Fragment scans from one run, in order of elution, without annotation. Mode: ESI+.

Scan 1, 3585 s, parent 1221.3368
1205.285 28
1204.353 100
1186.934 78
1162.002 32
992.853 41
981.025 26
948.455 38
890.130 27
845.543 23
600.521 30

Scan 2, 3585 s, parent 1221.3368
1186.365 80
1165.857 39
1164.039 36
1027.802 50
827.208 100
810.847 98
802.643 35
743.713 51
732.391 33
531.450 38

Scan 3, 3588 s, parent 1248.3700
1230.106 11
1185.470 17
1119.115 12
503.247 61
445.133 13
429.056 100
371.198 27
355.113 68
341.043 15
281.123 19

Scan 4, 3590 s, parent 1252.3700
1189.307 100
602.803 36
517.428 30
505.233 44
448.049 23
431.055 40
430.187 58
355.138 32
341.083 38
327.162 27

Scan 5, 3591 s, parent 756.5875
738.660 41
697.578 98
615.660 17
420.358 67
393.372 16
392.336 71
390.319 100
367.368 28
365.348 24
364.321 33

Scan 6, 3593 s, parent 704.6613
687.586 33
686.576 27
599.526 15
563.571 24
409.297 9
392.251 100
365.259 10
364.315 18
313.256 17
183.990 22

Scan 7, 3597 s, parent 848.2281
789.667 10
788.668 22
707.678 15
445.084 12
429.119 10
371.081 13
355.054 13
311.092 15
237.019 100
207.009 7

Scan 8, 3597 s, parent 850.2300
311.096 5
239.074 22
238.078 23
237.078 100
184.072 23

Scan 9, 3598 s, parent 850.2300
790.661 13
709.725 29
708.718 28
445.281 8
355.126 8
311.131 12
239.087 28
238.104 33
237.088 100
207.100 8

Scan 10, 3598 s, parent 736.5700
186.076 10
185.076 23
184.072 100
124.999 7

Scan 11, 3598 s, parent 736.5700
612.637 22
186.015 10
185.003 28
184.024 100

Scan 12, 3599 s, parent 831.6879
813.725 15
788.591 5
787.643 12
772.561 7
771.599 6
447.370 7
446.326 7
184.002 100

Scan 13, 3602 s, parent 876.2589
858.752 8
857.846 7
817.723 10
816.726 20
815.607 6
735.761 30
734.740 100
733.774 6
690.819 8
184.019 13

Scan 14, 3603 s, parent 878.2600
860.805 15
859.779 16
829.274 100
819.668 23
818.637 12
817.717 8
795.802 8
736.678 57
237.016 18
183.992 13

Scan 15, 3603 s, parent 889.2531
706.575 7
705.571 16
683.590 6
207.996 6
184.072 100
146.981 22

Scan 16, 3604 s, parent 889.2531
871.824 15
870.740 12
843.939 9
830.654 45
829.655 100
828.591 19
801.698 11
706.653 10
705.693 15
703.626 9

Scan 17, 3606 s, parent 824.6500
824.656 10
765.631 17
764.667 27
684.370 4
683.689 100
184.032 48

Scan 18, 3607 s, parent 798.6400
755.548 10
754.619 7
739.590 23
738.627 16
657.627 100
656.679 8
184.016 58

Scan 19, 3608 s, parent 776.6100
758.662 8
733.569 7
652.682 100
652.066 6
635.661 29
634.709 5
392.320 31
385.275 11
184.002 41

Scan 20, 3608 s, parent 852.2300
668.588 4
239.074 11
238.078 10
237.077 22
185.075 9
184.072 100
124.999 6

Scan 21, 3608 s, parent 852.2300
793.672 55
792.668 100
711.640 8
710.675 40
668.770 8
240.181 6
239.070 23
238.041 15
237.085 31
184.051 37

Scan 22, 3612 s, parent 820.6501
762.572 36
638.581 100
184.072 17
146.981 15

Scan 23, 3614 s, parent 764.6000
186.076 10
185.076 22
184.072 100

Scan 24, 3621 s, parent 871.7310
853.838 32
829.720 31
828.767 13
813.751 16
812.706 100
811.675 17
731.652 33
688.696 44
686.661 44
633.517 10

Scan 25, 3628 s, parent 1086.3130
1052.393 67
1038.471 100
1037.733 31
504.146 41
503.162 36
430.121 21
429.209 35
356.104 23
355.050 58
282.018 26

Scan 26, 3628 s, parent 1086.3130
1067.941 14
1051.383 36
1037.331 100
1036.576 25
577.229 14
503.162 57
445.174 14
429.064 61
355.085 65
281.051 21

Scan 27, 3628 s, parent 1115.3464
1053.529 29
1039.257 86
503.142 80
431.091 49
430.143 43
429.155 53
357.018 53
356.138 46
355.089 100
281.077 39

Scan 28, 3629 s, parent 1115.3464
1052.460 31
1038.325 51
504.212 40
503.163 39
430.140 29
429.123 58
355.989 38
355.019 100
341.046 24
281.048 25

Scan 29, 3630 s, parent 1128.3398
1112.198 54
1094.340 20
1071.154 13
1069.996 33
939.857 18
812.602 24
535.564 13
499.514 33
498.497 100
480.303 23

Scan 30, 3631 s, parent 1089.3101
1054.414 38
1040.307 100
1039.129 26
504.251 20
503.278 11
431.223 11
429.144 15
357.106 18
356.149 17
355.184 36

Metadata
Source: Mus musculus
Acquired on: LTQ Orbitrap Velos
Study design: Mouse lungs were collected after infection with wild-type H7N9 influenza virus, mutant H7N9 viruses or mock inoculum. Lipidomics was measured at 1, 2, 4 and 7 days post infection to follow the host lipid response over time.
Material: lung
Time: 7 days
Method: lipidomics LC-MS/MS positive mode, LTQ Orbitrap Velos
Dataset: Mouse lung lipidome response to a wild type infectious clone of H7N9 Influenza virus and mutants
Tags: omics, lipidomics, H7N9
MassIVE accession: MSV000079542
